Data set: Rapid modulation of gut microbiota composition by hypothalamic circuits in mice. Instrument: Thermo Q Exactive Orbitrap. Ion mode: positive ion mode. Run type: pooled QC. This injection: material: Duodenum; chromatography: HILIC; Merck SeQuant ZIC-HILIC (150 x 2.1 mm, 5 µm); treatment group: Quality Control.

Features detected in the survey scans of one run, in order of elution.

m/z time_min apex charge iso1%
325.0428 11.91 9.8e4 - -
96.0574 11.91 7.5e4 - -
425.3369 11.91 6.8e4 - -
441.3399 11.91 5.8e4 - -
124.0755 11.91 5.8e4 - -
81.0337 11.91 5.5e4 - -
355.3393 11.91 4.2e4 - -
242.9253 11.91 3.7e4 - -
172.1331 11.91 3.4e4 - -
83.0714 11.91 2.9e4 - -
72.0809 11.96 6.9e5 - -
94.0526 11.96 5.5e5 - -
114.0629 11.96 4.2e5 - -
191.1026 11.96 3.9e5 - -
166.0533 11.96 3.4e5 - -
76.0417 11.96 2.2e5 - -
236.1491 11.96 1.4e5 - -
155.1178 11.96 8.3e4 - -
153.0658 11.96 7.9e4 - -
123.0917 11.96 7.2e4 - -
344.2276 11.96 6.7e4 - -
409.3138 11.96 5.4e4 - -
300.2894 11.96 4.5e4 - -
150.0138 12.02 1.1e6 - -
79.9898 12.02 9.9e5 - -
108.0682 12.02 5.5e5 - -
154.0208 12.02 2.2e5 - -
116.0342 12.02 1.6e5 - -
87.0553 12.02 1.5e5 - -
360.1874 12.02 6.6e4 - -
160.1332 12.02 5.8e4 - -
147.1144 12.02 5.5e4 - -
101.0710 12.02 5.2e4 - -
203.1027 12.07 2.8e5 - -
216.9848 12.07 1.9e5 - -
367.1433 12.07 1.6e5 - -
209.0920 12.07 1.1e5 - -
195.0028 12.07 8.9e4 - -
115.0502 12.07 4.9e4 - -
204.1230 12.07 3.7e4 - -
276.1189 12.07 3.1e4 - -
139.0552 12.12 7.7e5 - -
178.0087 12.12 3.5e5 - -
173.0209 12.12 2.4e5 - -
115.0632 12.18 5.9e5 - -
120.1019 12.18 1.9e5 - -
75.0571 12.18 1.8e5 - -
81.0471 12.18 1.4e5 - -
89.0707 12.18 1.1e5 - -
152.0221 12.18 1.1e5 - -
150.0766 12.18 1.0e5 - -
183.0192 12.18 9.8e4 - -
97.0760 12.18 8.0e4 - -
245.9960 12.18 7.0e4 - -
135.0916 12.18 6.5e4 - -
109.0761 12.18 6.0e4 - -
81.0252 12.18 5.8e4 - -
165.1022 12.18 5.7e4 - -
146.0601 12.18 4.7e4 - -
126.0219 12.18 4.1e4 - -
137.1073 12.18 3.9e4 - -
173.0433 12.18 3.3e4 - -
185.0921 12.18 3.1e4 - -
170.1175 12.18 2.8e4 - -
100.0505 12.18 2.7e4 - -
130.0975 12.23 3.5e5 - -
221.1131 12.23 3.2e5 - -
66.0340 12.23 2.5e5 - -
226.9513 12.23 2.4e5 - -
244.1290 12.23 1.8e5 - -
78.0459 12.23 9.6e4 - -
363.1873 12.23 7.7e4 - -
153.1022 12.23 5.9e4 - -
300.2014 12.23 5.5e4 - -
348.3103 12.23 4.5e4 - -
326.3049 12.23 3.9e4 - -
373.3138 12.23 3.1e4 - -
173.0784 12.29 1.9e5 - -
95.0635 12.29 5.4e4 - -
249.1076 12.34 1.5e5 - -
108.0575 12.34 9.7e4 - -
114.0742 12.34 7.0e4 - -
90.0579 12.34 6.5e4 - -
123.0997 12.34 5.9e4 - -
183.9886 12.34 5.4e4 - -
86.0236 12.34 5.2e4 - -
159.1241 12.34 4.1e4 - -
216.9225 12.34 4.0e4 - -
156.1019 12.34 3.8e4 - -
223.9882 12.34 3.8e4 - -
135.0027 12.34 3.8e4 - -
196.0967 12.34 3.6e4 - -
228.1341 12.34 3.4e4 - -
90.0943 12.34 3.3e4 - -
134.0712 12.34 3.2e4 - -
142.0975 12.34 2.9e4 - -
123.0553 12.39 8.7e5 - -
107.9669 12.39 3.4e5 - -
319.1608 12.39 2.6e5 - -
437.1336 12.39 1.5e5 - -
175.9542 12.39 1.0e5 - -
243.9415 12.39 7.1e4 - -
209.9460 12.39 6.4e4 - -
138.9953 12.39 5.9e4 - -
152.1071 12.39 5.3e4 - -
143.1179 12.39 5.2e4 - -
92.1102 12.39 4.6e4 - -
226.0120 12.39 4.2e4 - -
81.0491 12.39 3.9e4 - -
192.9444 12.39 3.6e4 - -
158.1540 12.39 3.4e4 - -
181.0971 12.39 3.4e4 - -
172.0967 12.39 2.7e4 - -
104.0706 12.45 1.3e6 - -
141.1134 12.45 1.1e6 - -
146.0812 12.45 8.1e5 - -
247.1650 12.45 1.5e5 - -
148.9934 12.45 1.3e5 - -
205.0819 12.45 1.3e5 - -
78.0460 12.45 7.2e4 - -
154.0862 12.45 4.9e4 - -
256.1752 12.45 4.7e4 - -
121.9745 12.45 4.0e4 - -
118.0652 12.45 4.0e4 - -
425.2503 12.45 3.9e4 - -
182.1539 12.45 3.4e4 - -
145.0971 12.45 2.9e4 - -
177.0870 12.50 9.5e5 1 9
302.0631 12.50 5.8e4 - -
81.0257 12.50 5.3e4 - -
123.9408 12.50 3.9e4 - -
299.1828 12.50 3.3e4 - -
170.0923 12.55 5.0e5 1 7
522.2030 12.55 2.5e5 - -
640.4388 12.55 1.8e5 - -
204.0867 12.55 1.3e5 - -
401.2868 12.61 2.5e5 1 21
242.1149 12.72 1.3e6 - -
122.0812 12.72 4.9e5 - -
498.3397 12.72 4.7e5 1 25
129.1022 12.72 3.1e5 - -
260.0268 12.72 3.1e5 - -
110.0573 12.72 1.8e5 - -
195.0877 12.72 7.1e4 - -
160.0968 12.72 5.3e4 - -
103.9553 12.72 4.3e4 - -
68.0452 12.72 3.4e4 - -
503.5011 12.72 3.3e4 - -
168.1131 12.72 2.8e4 - -
294.2273 12.72 2.6e4 - -
79.9898 12.77 9.2e5 - -
79.0291 12.77 6.5e5 - -
453.2818 12.77 6.1e5 - -
146.0923 12.77 2.3e5 - -
248.1239 12.77 2.2e5 - -
83.0804 12.77 2.0e5 - -
113.0709 12.77 1.7e5 - -
249.6732 12.77 1.5e5 - -
610.3559 12.77 9.2e4 - -
130.1087 12.77 8.1e4 - -
407.2649 12.77 7.3e4 - -
406.2947 12.77 3.8e4 - -
476.3058 12.77 3.7e4 - -
426.3209 12.77 3.4e4 - -
222.1344 12.77 3.3e4 - -
118.1226 12.77 2.9e4 - -
141.1135 12.82 1.0e6 - -
62.0603 12.82 8.2e5 - -
94.0526 12.82 5.2e5 1 10
234.1083 12.82 4.0e5 - -
314.1231 12.82 2.9e5 - -
276.1188 12.82 2.1e5 - -
179.1036 12.82 1.7e5 - -
83.0397 12.82 1.7e5 - -
470.3331 12.82 6.9e4 - -
451.2658 12.82 5.5e4 - -
782.5663 12.82 3.8e4 - -
182.0924 12.82 3.5e4 - -
283.1031 12.82 3.1e4 - -
150.1277 12.82 2.9e4 - -
144.9822 12.88 1.2e6 - -
522.2027 12.88 5.4e5 - -
148.0968 12.88 3.0e5 - -
527.1582 12.88 2.5e5 - -
113.1073 12.88 1.6e5 - -
131.1204 12.88 6.5e4 - -
147.1151 12.88 4.6e4 - -
133.0740 12.88 3.6e4 - -
118.0818 12.88 3.4e4 - -
132.1130 12.88 2.9e4 - -
177.0869 12.93 4.5e5 - -
110.0584 12.93 1.1e5 - -
262.1032 12.93 4.9e4 - -
116.0668 12.93 2.5e4 - -
218.1135 12.99 7.9e5 - -
207.0975 12.99 6.1e5 - -
240.0953 12.99 3.2e5 - -
370.0516 12.99 2.8e4 - -
133.0608 13.04 8.1e5 - -
242.1150 13.04 7.1e5 - -
